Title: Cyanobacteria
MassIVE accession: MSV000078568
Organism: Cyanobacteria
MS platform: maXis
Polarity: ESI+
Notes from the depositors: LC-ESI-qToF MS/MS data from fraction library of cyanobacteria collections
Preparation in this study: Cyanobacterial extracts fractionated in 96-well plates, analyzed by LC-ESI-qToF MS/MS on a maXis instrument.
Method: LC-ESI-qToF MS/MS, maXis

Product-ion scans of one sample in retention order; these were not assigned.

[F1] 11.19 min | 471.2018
116.0538:5 172.1133:29 173.1168:5 200.9621:7 204.0893:5 226.9466:10 265.9599:17 270.9766:8 469.3286:100 469.5146:6

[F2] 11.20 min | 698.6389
119.0864:20 158.9614:12 226.9523:100 311.3047:18 362.9319:25 430.9160:36 527.2289:11 566.8894:29 654.7692:10 696.6459:14

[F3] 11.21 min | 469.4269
116.0505:40 129.9919:44 132.9925:27 136.1478:23 172.1141:89 265.9626:100 395.1656:25 466.8156:42 467.2540:35 467.5439:36

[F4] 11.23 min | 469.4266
129.9936:26 172.1164:100 265.9642:57 279.8426:28 286.0393:32 318.2081:26 337.1409:31 427.2803:41 466.4991:37 466.8153:41

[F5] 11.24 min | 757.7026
226.9501:100 233.1668:49 242.9226:32 256.9638:40 273.8931:32 311.1980:38 362.9210:70 430.9277:32 712.3736:61 755.4543:57

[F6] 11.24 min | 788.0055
158.9668:21 200.9550:12 226.9507:100 242.9266:11 293.1926:14 298.9788:13 362.9273:11 515.8876:15 583.8770:13 607.7819:12

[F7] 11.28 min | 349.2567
160.1363:78 175.9550:59 199.1639:51 227.0994:54 227.2104:55 257.2633:76 347.1729:100

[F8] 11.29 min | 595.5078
112.0504:43 158.9643:100 226.9523:57 243.1084:45 282.3128:60 286.3436:42 320.8717:46 492.5427:65 563.3568:43 593.6461:48

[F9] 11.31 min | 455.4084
129.0950:42 140.1442:54 330.1917:48 371.1603:55 413.2615:62 424.2797:46 452.3054:43 452.5177:100 453.2916:97 453.5244:75

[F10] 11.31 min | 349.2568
194.0447:86 218.1697:63 226.9559:62 265.9677:86 347.1251:94 347.2166:43 347.2627:100 347.3000:62

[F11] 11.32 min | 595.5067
121.1042:51 256.9638:50 341.3077:58 430.9264:67 492.5486:75 525.2886:100 549.9828:57 550.5935:99 592.6412:61 593.6589:57

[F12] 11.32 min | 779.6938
226.9516:14 243.9362:9 307.2278:12 311.2635:12 430.9106:10 495.2913:100 496.2924:23 497.2890:19 777.4703:11 777.5733:18

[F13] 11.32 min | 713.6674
100.0498:52 226.9505:63 250.9834:53 306.9339:61 342.0323:51 442.8834:54 507.1360:58 686.0167:51 710.5123:61 711.4361:100

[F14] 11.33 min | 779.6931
226.9490:11 237.2216:7 243.0877:8 243.9377:5 311.2584:9 312.2612:5 495.2953:100 496.2977:29 497.2987:8 779.7025:5

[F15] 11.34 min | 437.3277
214.2554:55 221.1367:40 300.9732:43 302.9974:39 367.1858:39 371.1639:100 396.9925:50 435.2063:51 435.2737:40 435.3911:40

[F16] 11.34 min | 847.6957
226.9530:8 495.2910:59 496.2972:15 497.2950:7 779.5297:100 780.5287:41 781.5413:11 782.5378:7 844.0762:6 844.6005:7

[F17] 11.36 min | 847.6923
226.9504:8 329.2090:7 473.3089:6 495.2927:73 496.2982:12 702.8547:6 779.5263:100 780.5330:45 781.5331:14 844.4915:6

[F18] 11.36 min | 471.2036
51.0678:11 116.0515:16 160.9701:11 172.1163:50 261.1405:12 265.9643:11 288.0345:15 438.8486:14 469.3277:100 471.1988:14

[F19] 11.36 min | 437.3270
157.0809:42 188.0771:48 195.1138:57 214.2487:49 287.0691:49 321.1474:74 371.1604:100 372.1864:54 434.2423:44 437.3243:53

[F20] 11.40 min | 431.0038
90.9771:10 120.9492:8 158.9635:35 226.9515:100 294.9391:9 311.2933:17 415.2612:10 429.1647:18 429.2657:11 429.3199:24

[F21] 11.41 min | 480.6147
173.1169:15 256.2646:31 279.9102:16 367.4115:17 410.1639:17 411.1344:16 413.2641:15 441.2992:100 442.3005:27 477.2220:16

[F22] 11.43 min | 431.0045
158.9648:19 226.9500:100 227.9579:9 298.1438:7 311.2956:16 320.8869:7 387.2369:8 428.2752:8 429.2428:7 429.3213:11

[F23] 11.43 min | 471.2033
116.0496:47 129.9875:26 172.1138:79 174.1128:20 226.9484:30 265.9640:34 468.8085:23 469.1446:28 469.3249:100 469.3866:36

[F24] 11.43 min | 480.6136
116.0519:14 181.1641:15 184.2058:14 228.2273:20 256.2640:32 441.2960:100 442.3006:19 447.7800:15 477.7863:15 478.2372:15

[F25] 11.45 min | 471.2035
110.1110:9 116.0554:14 158.9643:12 172.1156:35 226.9490:22 265.9650:17 337.1380:9 373.2081:10 469.3315:100 469.3839:20

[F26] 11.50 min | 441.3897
135.0054:26 217.1072:27 355.2246:29 371.1593:37 403.2688:28 406.7205:33 438.2293:62 438.4988:100 439.2458:50 439.4961:45

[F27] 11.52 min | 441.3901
144.0767:46 240.9632:34 323.9157:35 371.1618:44 373.1625:36 376.2806:37 438.4986:66 438.7928:38 439.5011:100 439.6561:44

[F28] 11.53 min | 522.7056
195.1353:16 252.9825:18 270.3097:24 282.3192:15 455.3150:25 480.5133:100 481.5097:40 519.3217:18 520.3123:16 520.4913:16

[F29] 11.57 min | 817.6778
226.9521:25 270.9766:9 362.9415:12 495.2940:9 749.5188:100 749.6054:10 750.5239:63 751.5307:22 814.5557:8 815.5121:34

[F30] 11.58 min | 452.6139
153.1848:53 175.0144:58 214.2639:55 230.8908:55 243.9379:71 287.0990:70 302.9868:54 315.1525:100 386.2545:55 393.2190:64

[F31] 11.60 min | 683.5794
136.1104:45 184.1110:48 226.9503:100 297.2783:47 362.9502:44 447.8931:67 522.5869:47 619.5161:48 681.4224:45 681.6252:54

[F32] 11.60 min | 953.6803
226.9520:57 270.9724:17 480.5147:14 496.2918:14 498.8972:13 749.5161:100 750.5153:40 751.5210:14 907.4681:34 953.6805:18

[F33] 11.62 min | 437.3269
161.1263:44 186.1876:62 206.9956:42 216.9225:100 369.1439:44 403.2806:42 434.2247:48 434.2537:43 435.2308:56 435.3007:83

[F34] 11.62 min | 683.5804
130.1608:50 158.9615:48 221.0861:49 226.9491:100 230.1445:45 243.9508:47 297.2748:69 346.8774:50 681.4452:84 681.7914:49

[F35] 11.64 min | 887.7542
158.9641:66 226.9502:38 455.3188:39 515.2458:89 515.2922:39 547.2678:49 575.2686:59 576.2674:73 749.5229:79 750.5226:100

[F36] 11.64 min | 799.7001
117.0722:46 158.9634:44 172.1125:42 226.9527:95 313.2937:46 497.3045:100 498.3142:56 498.9012:66 530.9028:48 798.1097:46

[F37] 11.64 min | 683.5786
150.1268:100 216.9243:99 261.8221:74 300.1843:65 359.1392:63 362.9237:64 379.9171:82 606.3212:64 613.3409:69 680.4293:66

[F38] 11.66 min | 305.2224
89.8759:93 188.1346:89 213.1039:83 303.1028:76 303.1407:100 303.1913:98 303.2301:98

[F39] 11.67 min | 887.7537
226.9507:54 473.2351:34 487.2476:41 515.2445:100 516.2453:60 547.2646:41 575.2671:82 576.2770:34 750.5350:45 827.5452:34

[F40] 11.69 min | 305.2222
210.1485:36 236.9870:25 303.1060:18 303.1434:100 303.1849:26

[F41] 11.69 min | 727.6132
158.9638:92 213.0138:34 226.9530:100 326.9501:39 420.8958:33 422.8902:39 424.2416:33 657.3715:51 685.4424:74 686.4382:53

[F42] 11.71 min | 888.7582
226.9512:100 265.9644:43 473.2397:49 494.5683:49 515.2505:68 575.2629:98 576.2692:42 583.8902:38 885.3241:38 885.5723:37

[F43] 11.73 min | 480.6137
158.1523:16 188.0959:17 228.2288:30 243.2410:37 243.9380:23 254.2799:23 441.2960:100 442.3049:32 443.3121:28 478.3057:18

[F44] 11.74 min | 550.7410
227.9554:56 243.1306:64 243.9495:72 298.3507:88 349.1382:53 465.2392:87 477.2730:68 481.2563:99 492.5557:100 518.8640:58

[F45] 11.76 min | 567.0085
158.9642:27 226.9498:66 282.3107:17 294.9386:19 362.9260:100 362.9898:11 430.9145:56 432.9266:11 527.4158:12 564.6117:11

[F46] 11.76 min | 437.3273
125.1044:85 129.9873:100 171.0631:80 184.8882:93 300.9603:100 372.1547:75 377.2658:91 390.1902:87 391.3034:91 435.2326:80

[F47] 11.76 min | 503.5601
228.9542:28 273.2184:24 370.2762:32 437.2393:100 443.3355:25 457.2806:36 458.2705:24 496.3158:23 501.3273:24 501.3742:26

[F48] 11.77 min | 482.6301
135.0006:17 226.9511:32 228.2302:24 243.2403:30 246.1335:14 255.2919:16 391.2089:14 441.2975:100 442.2992:56 480.5118:72

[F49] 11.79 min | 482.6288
149.0560:23 226.2603:21 255.2993:24 256.2648:20 307.2444:18 437.5026:18 441.2979:100 442.2972:41 464.5337:19 480.5136:29

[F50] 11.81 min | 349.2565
172.9779:55 174.9330:55 347.1397:99 347.1720:100 347.2300:34 347.2531:80

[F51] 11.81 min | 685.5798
136.1106:11 150.1252:14 158.9627:12 226.9520:17 268.9340:8 325.0673:8 358.2654:8 647.5688:9 649.8392:8 683.4352:100

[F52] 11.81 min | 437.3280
184.8924:56 216.9258:66 243.9476:51 252.8788:82 265.9631:56 369.1981:59 371.1639:69 372.1670:51 434.3023:100 435.2959:85

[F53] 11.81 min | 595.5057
186.0930:58 226.9534:81 254.2871:66 362.9269:73 393.2234:60 492.5529:71 525.2843:71 558.5532:100 592.4050:54 593.3787:66

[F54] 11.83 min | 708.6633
226.9567:27 439.2034:25 495.2661:95 496.2735:40 497.2821:16 551.3282:37 552.3370:29 607.3907:31 663.4505:100 664.4509:43

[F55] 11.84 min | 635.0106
158.9619:42 226.9531:100 283.2608:17 291.2413:13 294.9449:17 362.9266:51 430.9145:47 569.3185:18 633.4210:15 633.4626:32

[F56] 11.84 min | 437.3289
149.0293:63 171.0674:52 233.9424:64 300.9678:100 335.0583:52 371.1617:56 400.3255:58 434.3080:75 435.3079:59 435.4698:55

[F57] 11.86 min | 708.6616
226.9508:10 439.2029:27 440.2059:9 495.2675:100 496.2672:29 551.3268:56 552.3329:22 607.3929:23 663.4544:71 664.4551:26

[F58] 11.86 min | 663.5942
241.0591:22 327.0781:27 383.1440:34 439.2048:66 440.2110:30 495.2693:100 496.2757:25 551.3315:47 607.3933:33 608.4059:32

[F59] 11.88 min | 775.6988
108.0800:79 226.9505:76 265.9587:45 371.1613:39 441.7684:35 495.2756:51 497.3082:100 499.9055:32 519.2941:65 771.4951:59

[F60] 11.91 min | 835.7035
158.9616:9 173.0779:100 174.0815:12 175.1214:11 226.9533:34 362.9248:10 430.9124:13 566.8859:19 685.4301:13 702.8645:20

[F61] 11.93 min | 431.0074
149.0276:6 151.0856:6 158.9637:19 226.9507:100 227.9511:6 231.0679:6 311.2941:11 362.9180:6 415.2555:6 429.3148:10

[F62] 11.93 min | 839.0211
158.9647:16 173.0784:100 174.0817:20 226.9507:99 362.9274:24 430.9128:15 498.8958:12 566.8865:20 634.8793:14 702.8630:23

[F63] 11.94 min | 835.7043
159.9708:9 173.0775:100 174.1275:11 176.1433:22 226.9509:73 362.9229:13 498.8983:14 566.8848:21 702.8660:16 770.8507:8

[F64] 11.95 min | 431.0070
158.9638:13 165.0155:5 184.8912:6 226.9508:100 227.9520:6 273.0988:5 311.2935:12 312.3018:7 415.2515:5 429.3219:7

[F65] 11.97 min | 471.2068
116.0538:45 172.1162:52 200.9487:29 226.9511:47 265.9617:70 337.1339:28 427.2785:28 469.2947:27 469.3307:100 469.3823:64

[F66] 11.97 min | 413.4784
112.0878:7 116.0489:8 144.0800:100 145.0854:13 150.1210:7 243.9644:7 269.3237:8 270.3134:17 297.2697:8 411.3237:11

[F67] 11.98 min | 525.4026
134.0905:15 151.1287:15 158.9656:15 254.2792:20 270.3130:19 456.8411:15 464.5303:16 522.5942:92 523.3824:17 523.5967:100

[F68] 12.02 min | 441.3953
147.0930:55 170.9613:54 259.0800:56 371.1666:100 371.2415:68 438.2459:63 438.7927:62 439.2412:84 439.2986:54 439.5307:66

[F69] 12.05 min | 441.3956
236.9834:38 243.9379:46 259.0765:38 315.1449:54 371.1615:100 374.9345:44 397.1694:43 439.2423:60 439.3466:39 439.5010:75

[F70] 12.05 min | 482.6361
254.2864:51 258.2761:17 298.9614:15 441.2991:100 442.2979:33 451.2289:20 464.5182:32 465.5183:19 472.1555:15 480.4083:17

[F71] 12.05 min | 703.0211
158.9631:29 226.9514:100 362.9275:48 430.9154:64 495.2645:12 566.8880:17 699.6125:12 699.7463:15 701.3970:20 701.4947:15

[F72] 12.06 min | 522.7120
216.9247:76 270.3155:100 385.1983:58 455.3117:72 464.5217:87 465.5162:93 487.3126:58 519.2697:80 520.5351:66 520.5830:65

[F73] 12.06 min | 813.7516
135.1078:21 150.1273:100 151.1301:17 218.9230:13 226.9520:36 243.9379:19 534.2651:17 535.2686:21 536.2722:15 811.5673:18

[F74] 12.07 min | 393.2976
149.0208:41 158.9687:90 174.0132:38 226.9521:34 261.1559:41 310.3206:35 325.2321:36 390.2523:37 391.1968:49 393.2990:100

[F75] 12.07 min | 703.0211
158.9647:27 226.9505:100 294.9434:15 362.9236:33 430.9148:64 431.9164:15 498.8954:14 566.8821:26 663.4445:14 699.7496:15

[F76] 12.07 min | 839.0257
226.9512:100 294.9359:17 362.9257:31 430.9145:41 431.9061:13 432.9197:15 566.8915:22 634.8806:20 702.8724:40 770.8532:20

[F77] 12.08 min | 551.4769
158.9620:56 226.9458:89 254.2812:100 282.3203:90 298.3479:62 397.2367:59 481.2652:71 492.5472:72 549.3420:61 549.8592:57

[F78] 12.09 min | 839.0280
226.9515:100 265.9576:13 294.9429:14 362.9276:21 430.9161:27 498.8997:18 566.8936:18 634.8824:11 702.8605:25 703.8835:9

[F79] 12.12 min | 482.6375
122.0986:14 226.9496:14 254.2862:19 259.2841:16 265.9633:17 282.9586:12 441.2965:100 442.2988:30 480.2669:17 480.5152:24

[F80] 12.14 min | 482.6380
140.1419:17 198.9587:18 254.2827:34 258.2753:25 408.4409:16 441.2932:100 442.3013:32 464.5161:35 465.5149:20 480.5157:18

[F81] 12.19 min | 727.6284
158.9658:30 215.0826:14 226.9497:30 251.8787:14 385.2010:16 432.2135:15 685.4360:100 686.4429:71 687.4457:20 724.6392:17

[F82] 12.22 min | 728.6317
216.9192:18 226.9511:32 320.8602:18 394.8994:15 420.8897:17 592.7999:15 669.1529:15 685.4354:100 686.4426:71 687.4436:27

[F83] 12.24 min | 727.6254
158.9660:15 214.1561:10 226.9495:20 239.0952:10 289.1924:10 524.8747:12 685.4370:100 686.4412:49 687.4451:19 725.5739:12

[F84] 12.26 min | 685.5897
150.1261:12 226.9516:23 237.9675:6 349.2411:6 362.9282:9 413.9012:6 561.0526:6 683.4368:100 683.6060:7 683.6400:7

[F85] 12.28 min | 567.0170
158.9637:48 226.9519:94 282.3145:35 294.9372:32 362.9263:100 363.9229:18 430.9171:62 431.9157:11 520.5842:14 564.6052:23

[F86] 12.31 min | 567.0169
158.9642:27 226.9505:100 282.3120:11 294.9416:11 362.9271:95 363.9372:18 430.9098:62 506.5634:13 564.6109:13 565.3649:14

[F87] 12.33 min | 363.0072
45.9306:7 144.9817:6 158.9640:66 225.0566:7 226.9517:100 227.9554:6 305.1525:7 361.1549:15 361.2278:12 361.2630:6

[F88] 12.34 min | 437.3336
151.0747:30 188.9923:33 227.1240:29 240.2661:56 287.1492:33 300.9716:51 333.7549:30 367.2837:29 371.1583:100 435.4673:41

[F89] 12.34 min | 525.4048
108.0766:10 165.1575:10 218.0965:12 226.9471:12 250.9456:10 327.1935:10 336.1839:12 455.3263:14 522.5952:100 523.5972:51

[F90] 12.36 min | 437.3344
129.9860:54 151.0775:55 185.8953:56 218.9175:54 232.9730:64 243.9446:55 371.1627:89 419.3812:61 434.2058:56 435.2423:100

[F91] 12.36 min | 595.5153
226.9538:96 254.2849:55 282.3163:47 391.9295:55 492.5547:47 493.5585:45 525.2909:100 526.2860:53 566.8851:43 593.5037:45

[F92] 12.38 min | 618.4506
315.0562:92 317.0566:30 333.0653:83 335.0683:27 521.2219:100 522.2278:29 523.2244:56 577.2884:77 578.2930:29 579.2874:51

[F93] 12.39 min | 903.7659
158.9633:21 226.9515:100 294.9333:30 362.9230:21 430.9152:41 498.8986:15 566.8883:18 634.8777:17 702.8611:19 770.8439:22

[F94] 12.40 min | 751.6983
129.9837:29 158.9637:39 216.9173:42 226.9523:100 337.9417:31 362.9318:44 495.2877:91 497.3094:49 686.4353:34 709.3740:29

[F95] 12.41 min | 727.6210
136.1159:18 211.2143:16 226.9474:20 305.1816:18 370.8509:16 524.8277:21 685.4371:100 686.4362:53 725.5192:38 725.7532:19

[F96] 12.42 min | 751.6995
158.9659:21 226.9489:37 239.2377:21 313.2721:19 379.9144:16 495.2943:100 496.2912:15 497.3069:66 498.3077:21 515.8845:19

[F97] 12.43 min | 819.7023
226.9512:45 362.9251:14 495.2942:13 497.3192:21 751.5303:100 752.5324:38 753.5283:13 815.5137:31 816.5182:27 817.5062:22

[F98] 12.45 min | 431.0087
90.9759:5 158.9606:8 226.9513:100 227.9536:6 231.1031:6 294.9356:10 311.2947:8 318.9543:5 330.9988:5 362.9200:6

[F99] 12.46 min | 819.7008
226.9487:19 362.9187:9 495.3034:15 497.3028:10 751.5349:100 752.5349:38 753.5374:36 815.5236:21 816.5167:18 817.5265:10

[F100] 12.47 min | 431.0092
158.9642:16 226.9507:100 227.9575:9 294.9386:6 311.3005:4 362.9283:7 427.2802:4 429.1660:4 429.2364:8 429.2831:8

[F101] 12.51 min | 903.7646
158.9666:22 226.9507:100 242.2854:11 284.2709:12 362.9240:22 430.9121:37 566.8906:11 629.5112:13 702.8615:18 770.8536:31
